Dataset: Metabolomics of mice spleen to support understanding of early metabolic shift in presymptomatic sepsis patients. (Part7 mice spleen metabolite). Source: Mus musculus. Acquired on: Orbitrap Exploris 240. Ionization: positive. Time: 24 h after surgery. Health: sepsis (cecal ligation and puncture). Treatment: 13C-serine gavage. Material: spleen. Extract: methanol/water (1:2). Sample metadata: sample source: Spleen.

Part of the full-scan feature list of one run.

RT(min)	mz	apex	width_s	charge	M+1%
7.03	837.414	8.7e5	3	-	-
7.03	549.627	8.7e5	3	-	-
7.03	316.223	8.5e5	3	-	-
7.03	733.614	8.0e5	3	-	-
7.03	747.019	7.6e5	3	1	43
7.03	763.824	7.6e5	3	2	66
7.03	829.179	7.3e5	3	-	-
7.03	732.811	7.2e5	3	-	-
7.03	747.819	6.7e5	3	-	-
7.03	81.930	6.4e5	3	-	-
7.03	837.165	6.4e5	3	2	127
7.03	368.216	5.4e5	3	-	-
7.03	916.265	5.0e5	3	-	-
7.03	934.023	4.6e5	3	-	-
7.03	916.013	4.5e5	3	2	102
7.03	837.915	4.2e5	5	-	-
7.03	768.086	3.9e5	3	-	-
7.03	338.205	3.3e5	6	-	-
7.03	543.269	3.1e5	3	-	-
7.04	479.229	2.5e6	3	1	26
7.04	299.140	1.0e6	3	-	-
7.04	445.288	1.0e6	3	-	-
7.04	501.211	7.2e5	3	-	-
7.04	779.100	6.8e5	3	-	-
7.04	378.239	6.7e5	5	-	-
7.04	376.225	5.2e5	5	-	-
7.04	774.013	4.3e5	3	-	-
7.04	737.430	4.2e5	3	-	-
7.04	828.024	4.1e5	3	-	-
7.04	726.908	3.8e5	3	-	-
7.04	69.070	3.6e5	3	-	-
7.04	774.813	2.9e5	3	-	-
7.05	342.239	1.8e6	3	-	-
7.05	496.829	6.6e5	3	-	-
7.05	622.130	6.2e5	7	-	-
7.05	967.266	5.1e5	3	-	-
7.05	967.516	4.5e5	3	-	-
7.05	111.117	3.7e5	3	-	-
7.05	213.110	3.2e5	3	-	-
7.06	631.330	1.8e6	3	-	-
